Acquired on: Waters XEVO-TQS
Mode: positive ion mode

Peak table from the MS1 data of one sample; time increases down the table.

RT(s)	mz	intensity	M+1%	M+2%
318	429.843	1.0e7	-	-
318	429.780	9.2e6	-	-
318	389.641	7.9e6	-	-
320	374.644	8.9e6	-	-
326	380.631	9.5e6	-	-
326	409.427	9.1e6	-	-
328	409.238	9.4e6	-	-
332	374.707	6.5e6	-	-
336	280.877	1.0e7	-	-
336	115.126	1.0e7	-	-
336	280.436	9.7e6	-	-
336	280.499	9.5e6	-	-
336	114.433	9.4e6	-	-
338	280.562	9.6e6	-	-
338	114.496	9.5e6	-	-
338	280.625	9.4e6	-	-
338	292.977	9.3e6	-	-
338	280.373	9.0e6	-	-
338	280.940	9.0e6	-	-
338	292.599	8.9e6	-	-
338	114.370	8.8e6	-	-
338	282.831	7.3e6	-	-
340	461.033	6.3e6	-	-
342	113.235	8.5e6	-	-
344	389.641	5.9e6	-	-
350	498.901	1.0e7	-	-
350	498.649	9.6e6	-	-
350	430.599	6.3e6	-	-
350	241.490	6.3e6	-	-
350	347.107	5.8e6	-	-
352	498.712	8.7e6	96	-
352	429.843	7.2e6	-	-
352	113.613	6.3e6	-	-
352	500.035	6.1e6	-	-
354	408.545	9.0e6	-	-
354	429.906	8.2e6	-	-
354	91.364	7.0e6	-	-
354	325.682	6.8e6	-	-
356	409.427	9.3e6	-	-
356	498.523	7.7e6	-	-
356	318.120	6.9e6	-	-
356	499.342	6.9e6	-	-
356	460.970	6.0e6	-	-
356	381.261	5.6e6	-	-
358	499.090	9.5e6	-	-
358	499.279	8.1e6	-	-
358	351.077	7.6e6	-	-
358	498.460	7.4e6	-	-
358	318.057	6.7e6	-	-
358	500.098	6.6e6	-	-
358	351.140	6.3e6	-	-
358	232.920	6.3e6	-	-
358	376.157	6.1e6	-	-
358	381.135	6.0e6	-	-
358	375.905	5.8e6	-	-
360	164.350	9.2e6	-	-
360	163.783	8.3e6	-	-
360	240.797	7.6e6	-	-
360	232.667	6.3e6	-	-
360	318.246	6.3e6	-	-
362	163.909	1.0e7	-	-
362	409.490	8.5e6	-	-
362	335.576	8.4e6	-	-
362	409.553	7.0e6	-	-
362	163.594	6.9e6	-	-
362	233.235	6.4e6	-	-
362	232.983	5.9e6	-	-
364	499.027	9.3e6	-	-
364	240.860	7.5e6	-	-
370	365.003	6.2e6	-	-
370	461.096	5.9e6	-	-
372	498.838	9.0e6	-	-
372	498.775	8.9e6	-	-
372	163.720	8.7e6	-	-
372	498.586	8.7e6	-	-
372	499.972	6.4e6	-	-
374	164.413	8.5e6	-	-
374	163.657	7.3e6	-	-
374	430.473	7.0e6	-	-
374	351.014	6.8e6	-	-
376	350.825	7.3e6	-	-
376	318.183	6.4e6	-	-
376	380.820	6.4e6	-	-
376	363.554	6.1e6	-	-
376	350.762	6.1e6	-	-
376	364.940	5.5e6	-	-
378	351.203	6.9e6	-	-
378	364.751	6.3e6	-	-
378	348.620	6.1e6	-	-
378	364.814	6.0e6	-	-
386	114.622	8.2e6	-	-
386	115.063	8.0e6	-	-
386	114.433	7.5e6	-	-
388	114.559	6.8e6	-	-
396	327.636	8.0e6	-	-
396	346.792	7.7e6	-	-
396	318.246	6.2e6	-	-
396	375.968	5.7e6	-	-
398	498.838	9.4e6	71	-
398	327.510	8.7e6	-	-
398	430.095	8.6e6	-	-
398	498.649	7.3e6	-	-
398	351.203	6.7e6	-	-
398	376.094	6.4e6	-	-
398	376.346	6.1e6	-	-
400	90.608	9.5e6	-	-
400	240.923	8.0e6	-	-
400	429.906	8.0e6	-	-
400	498.775	7.8e6	-	-
400	498.586	7.7e6	-	-
400	363.491	7.7e6	-	-
400	211.933	7.0e6	-	-
400	318.120	7.0e6	-	-
400	318.372	6.2e6	-	-
402	241.175	9.2e6	-	-
402	241.049	8.2e6	-	-
402	345.658	8.2e6	-	-
402	212.375	7.5e6	-	-
402	488.756	7.1e6	-	-
402	211.744	6.3e6	-	-
402	389.641	6.3e6	-	-
402	211.870	6.2e6	-	-
402	317.994	6.1e6	-	-
404	212.248	8.4e6	-	-
404	430.473	7.8e6	-	-
404	461.222	7.5e6	-	-
404	346.855	7.0e6	-	-
404	278.735	5.3e6	-	-
406	408.671	9.9e6	-	-
406	409.490	9.1e6	-	-
406	430.221	8.4e6	-	-
406	363.428	8.3e6	-	-
406	241.427	7.5e6	-	-
406	376.157	7.4e6	-	-
406	268.652	7.3e6	-	-
406	335.639	6.9e6	-	-
406	429.843	6.7e6	-	-
406	350.699	6.6e6	-	-
406	376.220	6.4e6	-	-
406	279.239	5.8e6	-	-
408	363.554	7.3e6	-	-
408	347.422	6.6e6	-	-
410	409.427	9.7e6	-	-
410	402.685	8.2e6	-	-
410	114.307	8.2e6	-	-
410	429.969	7.9e6	-	-
410	347.170	7.8e6	-	-
410	346.729	7.6e6	-	-
410	347.044	7.6e6	-	-
410	347.233	7.4e6	-	-
410	278.987	6.6e6	-	-
410	346.918	6.5e6	-	-
410	402.748	6.2e6	-	-
412	359.521	8.6e6	-	-
412	351.140	7.7e6	-	-
412	351.077	7.4e6	-	-
412	429.780	6.8e6	-	-
412	211.807	6.0e6	-	-
412	328.077	5.7e6	-	-
412	374.707	5.5e6	-	-
414	325.682	7.6e6	-	-
414	279.050	6.8e6	-	-
414	347.296	6.8e6	-	-
414	430.599	6.2e6	-	-
416	350.762	7.8e6	-	-
416	373.825	7.6e6	-	-
416	350.825	7.0e6	-	-
416	350.951	6.7e6	-	-
416	461.285	6.5e6	-	-
416	211.996	6.5e6	-	-
416	376.409	6.1e6	-	-
418	347.359	7.5e6	-	-
418	376.472	7.2e6	-	-
418	376.535	6.7e6	-	-
420	241.112	7.7e6	-	-
420	430.536	7.2e6	-	-
420	364.877	5.7e6	-	-
422	347.107	7.9e6	-	-
422	460.970	7.6e6	-	-
422	461.033	7.1e6	-	-
422	347.611	6.5e6	-	-
426	90.545	7.6e6	-	-
428	318.435	7.8e6	-	-
428	325.682	6.9e6	-	-
428	327.888	5.3e6	-	-
430	318.498	9.6e6	-	-
430	319.129	9.6e6	-	-
430	318.561	9.4e6	-	-
430	318.624	8.9e6	-	-
430	319.003	8.8e6	-	-
430	318.877	8.8e6	-	-
430	318.940	8.7e6	-	-
430	319.255	8.7e6	-	-
430	318.688	8.1e6	-	-
430	318.814	8.1e6	-	-
432	351.014	8.2e6	-	-
432	327.573	8.1e6	-	-
432	240.860	7.3e6	-	-
432	318.372	7.0e6	-	-
432	327.699	6.7e6	-	-
432	328.140	5.9e6	-	-
434	346.981	7.5e6	-	-
434	327.825	5.7e6	-	-
436	211.870	6.2e6	-	-
436	498.649	5.8e6	-	-
436	318.057	5.6e6	-	-
438	328.203	5.8e6	-	-
440	376.472	6.6e6	-	-
440	500.098	5.5e6	-	-
442	428.960	5.8e6	-	-
444	347.674	9.2e6	-	-
444	212.185	7.6e6	-	-
444	376.283	5.9e6	-	-
446	91.364	7.4e6	-	-
446	347.422	6.1e6	-	-
448	240.986	8.8e6	-	-
450	389.578	8.4e6	-	-
450	376.220	5.9e6	-	-
456	408.545	8.5e6	-	-
456	240.797	7.3e6	-	-
456	318.372	6.8e6	-	-
456	317.994	6.6e6	-	-
456	335.639	5.2e6	-	-
458	350.636	6.6e6	-	-
458	318.435	5.7e6	-	-
460	241.490	5.6e6	-	-
460	408.482	5.6e6	-	-
462	374.644	6.3e6	-	-
464	348.620	6.1e6	-	-
466	498.649	5.6e6	-	-
468	499.153	6.7e6	-	-
468	500.098	5.9e6	-	-
470	141.787	7.6e6	-	-
470	350.825	6.6e6	-	-
472	429.906	7.2e6	-	-
472	429.843	6.2e6	-	-
474	346.918	7.1e6	-	-
474	351.140	6.9e6	-	-
474	141.598	6.0e6	-	-
474	347.422	5.7e6	-	-
474	183.069	5.5e6	-	-
476	498.901	6.9e6	-	-
476	328.140	6.2e6	-	-
476	376.031	5.2e6	-	-
480	318.120	5.7e6	-	-
482	113.992	1.0e7	-	-
482	113.677	8.3e6	-	-
484	318.183	5.9e6	-	-
486	350.573	5.8e6	-	-
486	328.077	5.6e6	-	-
488	327.825	6.2e6	-	-
490	461.285	6.3e6	-	-
490	241.490	5.9e6	-	-
492	267.643	6.6e6	-	-
492	499.216	5.1e6	-	-
494	350.636	5.4e6	-	-
496	499.027	6.4e6	-	-
498	141.472	4.8e6	-	-
500	142.102	7.6e6	-	-
502	327.951	5.5e6	-	-
502	318.120	5.2e6	-	-
504	318.246	5.9e6	-	-
506	278.798	6.8e6	-	-
506	327.888	5.7e6	-	-
506	498.586	5.3e6	-	-
508	376.535	5.1e6	-	-
510	498.712	5.1e6	-	-
512	500.098	5.5e6	-	-
514	499.090	6.5e6	-	-
514	499.216	5.5e6	-	-
516	212.059	6.4e6	-	-
516	376.346	5.5e6	-	-
516	500.035	5.4e6	-	-
516	365.066	4.9e6	-	-
520	374.644	5.9e6	-	-
520	376.094	5.3e6	-	-
524	429.843	5.9e6	-	-
524	461.348	4.7e6	-	-
526	488.819	4.4e6	-	-
528	499.153	6.0e6	-	-
528	364.688	4.9e6	-	-
530	376.283	5.6e6	-	-
530	327.951	5.3e6	-	-
530	364.877	4.9e6	-	-
532	498.523	5.1e6	-	-
532	376.409	4.9e6	-	-
534	142.165	6.7e6	-	-
534	211.933	5.5e6	-	-
536	114.055	1.0e7	-	-
536	278.609	5.3e6	-	-
538	327.762	5.0e6	-	-
540	141.661	6.9e6	-	-
540	347.611	5.4e6	-	-
540	376.220	5.1e6	-	-
542	374.644	5.5e6	-	-
542	351.266	5.3e6	-	-
544	346.855	6.3e6	-	-
544	346.792	6.3e6	-	-
548	113.550	5.7e6	-	-
548	373.699	5.1e6	-	-
548	364.814	4.7e6	-	-
550	141.913	7.7e6	-	-
550	141.850	7.3e6	-	-
550	141.724	6.9e6	-	-
550	141.598	6.5e6	-	-
550	268.652	5.1e6	-	-
552	389.641	4.7e6	-	-
552	461.285	4.7e6	-	-
555	318.183	6.3e6	-	-
555	328.329	4.5e6	-	-
557	328.014	6.5e6	-	-
557	500.098	6.4e6	-	-
557	409.553	5.5e6	-	-
559	327.951	5.8e6	-	-
559	328.266	5.4e6	-	-
559	350.636	5.3e6	-	-
561	252.078	7.5e6	-	-
561	346.792	5.9e6	-	-
563	498.586	5.4e6	-	-
563	365.003	5.2e6	-	-
565	114.244	9.7e6	-	-
565	241.427	5.8e6	-	-
565	365.192	5.1e6	-	-
565	430.536	4.9e6	-	-
565	241.490	4.9e6	-	-
567	212.438	5.3e6	-	-
571	498.649	5.8e6	-	-
571	327.825	5.8e6	-	-
571	268.652	5.2e6	-	-
573	498.775	5.4e6	-	-
573	212.059	4.9e6	-	-
575	182.565	5.5e6	-	-
575	212.375	5.3e6	-	-
575	212.122	4.9e6	-	-
575	376.472	4.8e6	-	-
579	90.545	6.0e6	-	-
581	348.620	6.5e6	-	-
581	318.309	5.7e6	-	-
581	429.150	4.8e6	-	-
581	376.157	4.8e6	-	-
583	317.994	5.3e6	-	-
585	328.140	5.8e6	-	-
585	325.682	5.1e6	-	-
587	212.185	6.0e6	-	-
587	327.762	5.4e6	-	-
587	364.688	4.4e6	-	-
589	499.216	5.3e6	-	-
591	364.877	5.4e6	-	-
591	430.536	5.3e6	-	-
593	363.554	6.1e6	-	-
593	351.266	5.5e6	-	-
593	430.473	5.5e6	-	-
593	429.843	5.4e6	-	-
593	240.860	4.8e6	-	-
597	113.550	6.1e6	-	-
597	499.279	5.7e6	-	-
597	498.586	5.6e6	-	-
597	365.003	4.5e6	-	-
599	114.370	6.4e6	-	-
599	350.573	5.6e6	-	-
601	498.712	5.3e6	-	-
603	350.699	7.0e6	-	-
603	460.970	5.8e6	-	-
603	350.510	5.6e6	-	-
603	461.285	5.5e6	-	-
605	351.140	7.4e6	-	-
605	429.780	4.3e6	-	-
607	318.246	5.0e6	-	-
609	347.296	5.7e6	-	-
609	240.986	5.1e6	-	-
609	328.329	4.8e6	-	-
611	328.077	5.8e6	-	-
611	335.576	5.1e6	-	-
611	91.364	4.5e6	-	-
613	240.797	5.7e6	-	-
613	376.031	4.6e6	-	-
613	318.183	4.6e6	-	-
613	318.120	4.4e6	-	-
615	347.359	6.3e6	-	-
617	350.951	7.0e6	-	-
617	241.364	5.5e6	-	-
617	499.972	4.8e6	-	-
619	365.066	4.9e6	-	-
621	212.248	5.2e6	-	-
621	500.098	5.2e6	-	-
623	366.516	4.3e6	-	-
625	240.986	5.1e6	-	-
625	364.877	5.1e6	-	-
627	499.342	4.6e6	-	-
629	499.216	5.7e6	-	-
631	499.153	6.1e6	-	-
631	364.814	5.7e6	-	-
631	500.035	5.3e6	-	-
631	325.682	4.9e6	-	-
633	212.311	4.7e6	-	-
633	90.545	4.3e6	-	-
635	461.159	5.9e6	-	-
635	365.192	5.6e6	-	-
635	347.296	4.6e6	-	-
635	376.157	4.4e6	-	-
